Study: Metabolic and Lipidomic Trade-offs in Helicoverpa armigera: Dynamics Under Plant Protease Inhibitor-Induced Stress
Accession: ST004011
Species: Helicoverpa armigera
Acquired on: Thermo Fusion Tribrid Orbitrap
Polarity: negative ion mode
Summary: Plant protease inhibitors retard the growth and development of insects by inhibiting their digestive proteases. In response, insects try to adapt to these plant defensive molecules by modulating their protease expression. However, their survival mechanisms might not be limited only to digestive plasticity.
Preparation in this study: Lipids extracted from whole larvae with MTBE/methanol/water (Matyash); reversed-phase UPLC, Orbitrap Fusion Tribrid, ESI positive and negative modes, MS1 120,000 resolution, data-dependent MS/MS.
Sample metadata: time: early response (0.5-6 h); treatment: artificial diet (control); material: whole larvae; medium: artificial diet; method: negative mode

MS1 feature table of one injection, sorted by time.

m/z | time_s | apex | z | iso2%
533.2794 | 522 | 8.6e3 | - | -
818.5556 | 523 | 7.5e4 | 1 | 14
980.5456 | 523 | 2.4e4 | 1 | -
991.4772 | 523 | 1.6e4 | 1 | -
1059.4648 | 523 | 1.6e4 | - | -
588.1700 | 523 | 1.3e4 | - | -
825.5093 | 523 | 8.7e3 | - | -
1127.4522 | 523 | 8.7e3 | - | -
607.4215 | 525 | 3.9e4 | 1 | -
910.5425 | 525 | 3.6e4 | 1 | -
691.5031 | 525 | 3.0e4 | 1 | -
912.5583 | 525 | 3.0e4 | 1 | -
809.4883 | 525 | 2.9e4 | 1 | -
978.5296 | 525 | 2.1e4 | 1 | -
597.3926 | 525 | 1.8e4 | - | -
804.4819 | 525 | 1.3e4 | - | -
638.1523 | 525 | 1.0e4 | - | -
625.4100 | 525 | 1.0e4 | - | -
1046.5170 | 527 | 1.6e4 | 1 | -
795.4756 | 527 | 9.5e3 | - | -
1182.4907 | 527 | 8.4e3 | - | -
623.3235 | 529 | 3.1e4 | 1 | -
691.4040 | 529 | 1.6e4 | - | -
727.4879 | 529 | 1.4e4 | - | -
555.3105 | 529 | 1.3e4 | - | -
613.3874 | 531 | 2.6e4 | 1 | -
566.4508 | 531 | 2.2e4 | - | -
850.8183 | 531 | 2.0e4 | - | -
725.8757 | 531 | 1.4e4 | - | -
1048.5324 | 531 | 1.3e4 | 1 | -
715.5364 | 531 | 1.1e4 | - | -
691.3107 | 531 | 1.0e4 | - | -
713.2926 | 531 | 1.0e4 | - | -
1114.5040 | 531 | 9.9e3 | - | -
808.4749 | 531 | 9.0e3 | - | -
793.8635 | 531 | 8.4e3 | - | -
539.3410 | 532 | 7.5e4 | 1 | -
619.4215 | 532 | 2.5e4 | 1 | -
716.8401 | 532 | 1.9e4 | - | -
751.4875 | 532 | 1.6e4 | 1 | -
870.5286 | 532 | 1.0e4 | - | -
819.4751 | 532 | 9.6e3 | - | -
707.3986 | 534 | 6.6e4 | 1 | 12
782.4763 | 534 | 4.6e4 | 1 | -
656.4014 | 534 | 3.1e4 | 1 | -
633.4359 | 534 | 1.2e4 | - | -
609.3924 | 534 | 1.1e4 | - | -
978.4946 | 534 | 1.1e4 | - | -
564.9363 | 534 | 9.7e3 | - | -
671.5006 | 534 | 9.0e3 | - | -
729.3807 | 534 | 8.5e3 | - | -
636.4540 | 536 | 2.3e4 | - | -
780.4819 | 536 | 2.2e4 | 1 | -
839.4127 | 536 | 1.4e4 | - | -
341.1454 | 536 | 9.8e3 | - | -
658.8894 | 536 | 9.7e3 | - | -
615.3841 | 536 | 8.6e3 | - | -
957.4654 | 538 | 6.8e4 | 1 | 18
1025.4527 | 538 | 6.1e4 | 1 | 17
1093.4399 | 538 | 3.8e4 | 1 | 20
1161.4274 | 538 | 3.2e4 | 1 | -
721.4927 | 538 | 3.1e4 | - | -
811.4622 | 538 | 2.6e4 | 1 | 34
569.4795 | 538 | 2.6e4 | 1 | -
879.4498 | 538 | 1.9e4 | 1 | -
963.5827 | 538 | 1.5e4 | - | -
907.4002 | 538 | 1.1e4 | - | -
743.4747 | 540 | 3.4e4 | 1 | 37
341.3058 | 540 | 2.8e4 | - | -
771.4254 | 540 | 2.1e4 | 1 | -
1015.4240 | 540 | 2.0e4 | 1 | 37
776.5450 | 540 | 1.9e4 | 1 | -
947.4369 | 540 | 1.9e4 | 1 | -
495.4053 | 540 | 1.5e4 | - | -
581.3516 | 540 | 1.5e4 | - | -
1151.3993 | 540 | 1.1e4 | - | -
669.4948 | 541 | 7.9e4 | 1 | -
635.4506 | 541 | 5.8e4 | - | -
767.4868 | 541 | 4.4e4 | 1 | -
703.4378 | 541 | 3.0e4 | 1 | -
730.4570 | 541 | 2.4e4 | - | -
733.5141 | 541 | 1.5e4 | 1 | -
535.4367 | 541 | 1.0e4 | - | -
923.3871 | 541 | 8.6e3 | - | -
796.5131 | 543 | 2.2e4 | 1 | -
681.5436 | 543 | 2.1e4 | 1 | -
933.4157 | 543 | 2.1e4 | 1 | -
1001.4028 | 543 | 1.4e4 | - | -
651.4364 | 543 | 1.2e4 | 1 | -
1137.3771 | 543 | 1.0e4 | - | -
719.4249 | 543 | 9.9e3 | - | -
770.4950 | 543 | 9.6e3 | - | -
391.8964 | 543 | 8.8e3 | - | -
846.5287 | 545 | 3.3e4 | 1 | -
865.4283 | 545 | 2.8e4 | 1 | -
758.4766 | 545 | 2.6e4 | 1 | -
864.5971 | 545 | 1.5e4 | 1 | -
1001.6930 | 545 | 8.9e3 | - | -
729.4536 | 547 | 5.5e4 | - | -
797.4408 | 547 | 3.5e4 | 1 | -
569.4685 | 547 | 3.4e4 | - | -
629.4547 | 547 | 2.3e4 | 1 | -
609.5210 | 547 | 1.6e4 | - | -
778.5030 | 547 | 1.4e4 | - | -
603.4393 | 547 | 1.1e4 | - | -
784.4763 | 547 | 1.0e4 | - | -
774.7992 | 547 | 9.3e3 | - | -
489.4159 | 547 | 8.9e3 | - | -
730.8167 | 547 | 8.9e3 | - | -
523.4366 | 548 | 5.6e4 | 1 | -
627.4032 | 548 | 5.5e4 | - | -
609.4850 | 548 | 2.0e4 | - | -
379.2684 | 548 | 1.7e4 | - | -
1069.3896 | 548 | 1.3e4 | - | -
579.4628 | 548 | 9.7e3 | - | -
634.8898 | 548 | 9.0e3 | - | -
294.9532 | 548 | 9.0e3 | - | -
792.8598 | 550 | 4.8e4 | - | -
860.8470 | 550 | 3.3e4 | - | -
705.4192 | 550 | 2.2e4 | 1 | -
654.4225 | 550 | 1.9e4 | - | -
791.5299 | 550 | 1.6e4 | - | -
579.8721 | 550 | 1.2e4 | - | -
918.8058 | 550 | 1.2e4 | - | -
708.8264 | 550 | 1.1e4 | - | -
641.4398 | 550 | 1.0e4 | - | -
787.4125 | 550 | 9.6e3 | - | -
776.8139 | 550 | 8.7e3 | - | -
802.4640 | 552 | 4.8e4 | 1 | -
635.5006 | 552 | 4.7e4 | 1 | -
870.4512 | 552 | 3.2e4 | 1 | -
500.8523 | 552 | 3.0e4 | - | -
589.2970 | 552 | 3.0e4 | 1 | 44
938.4385 | 552 | 2.7e4 | 1 | -
607.3916 | 552 | 2.3e4 | 1 | 44
550.4466 | 552 | 1.8e4 | - | -
689.4245 | 552 | 1.6e4 | - | -
1006.4254 | 552 | 1.6e4 | 1 | -
731.3979 | 552 | 1.2e4 | - | -
459.8838 | 552 | 1.1e4 | - | -
515.8962 | 552 | 1.0e4 | - | -
617.4203 | 554 | 4.7e4 | 1 | -
647.5004 | 554 | 3.7e4 | 1 | -
928.8345 | 554 | 1.4e4 | - | -
749.3860 | 554 | 1.2e4 | - | -
540.4188 | 554 | 8.9e3 | - | -
890.5161 | 556 | 5.2e4 | 1 | 16
958.5032 | 556 | 2.6e4 | - | -
668.4836 | 556 | 2.6e4 | - | -
746.4976 | 556 | 2.4e4 | 1 | -
1026.4901 | 556 | 1.9e4 | 1 | -
638.8243 | 556 | 1.7e4 | - | -
877.5447 | 556 | 1.5e4 | - | -
1162.4642 | 556 | 1.3e4 | - | -
784.8279 | 556 | 1.2e4 | - | -
933.4656 | 556 | 1.0e4 | 1 | -
409.3109 | 557 | 6.9e4 | 1 | -
684.4694 | 557 | 4.4e4 | - | -
569.3515 | 557 | 3.7e4 | 1 | -
781.4562 | 557 | 3.5e4 | 1 | -
657.4502 | 557 | 3.2e4 | 1 | -
502.8493 | 557 | 2.0e4 | - | -
1094.4774 | 557 | 1.4e4 | 1 | -
1074.4123 | 557 | 1.2e4 | - | -
345.1039 | 557 | 9.2e3 | - | -
1028.4684 | 557 | 9.1e3 | - | -
693.4945 | 559 | 7.4e4 | 1 | -
967.4774 | 559 | 5.4e4 | 1 | -
683.4656 | 559 | 3.8e4 | - | -
661.4817 | 559 | 3.6e4 | 1 | -
807.4719 | 559 | 3.6e4 | 1 | -
1035.4649 | 559 | 3.6e4 | 1 | -
1103.4519 | 559 | 2.5e4 | 1 | -
1171.4393 | 559 | 1.9e4 | - | -
847.5905 | 559 | 1.8e4 | - | -
785.4882 | 559 | 1.8e4 | 1 | -
942.5343 | 559 | 1.6e4 | - | -
949.5048 | 559 | 1.6e4 | - | -
555.4416 | 559 | 1.5e4 | - | -
517.2660 | 559 | 1.4e4 | - | -
647.8594 | 559 | 8.9e3 | - | -
753.4158 | 559 | 8.4e3 | - | -
1061.4803 | 561 | 5.2e4 | 1 | 18
741.5520 | 561 | 3.0e4 | 1 | -
617.4661 | 561 | 2.0e4 | - | -
1197.4548 | 561 | 1.8e4 | 1 | -
775.4015 | 561 | 1.4e4 | - | -
711.4882 | 561 | 1.4e4 | - | -
629.4667 | 563 | 8.1e4 | 1 | -
993.4929 | 563 | 7.5e4 | 1 | -
714.5106 | 563 | 4.6e4 | 1 | -
811.5034 | 563 | 4.4e4 | 1 | 26
912.5582 | 563 | 2.4e4 | 1 | -
983.4651 | 563 | 1.2e4 | - | -
697.4534 | 563 | 1.2e4 | - | -
722.4767 | 563 | 1.0e4 | - | -
1129.4678 | 565 | 3.5e4 | 1 | -
571.4366 | 565 | 3.0e4 | 1 | -
765.5135 | 565 | 2.2e4 | 1 | -
980.5453 | 565 | 2.0e4 | 1 | -
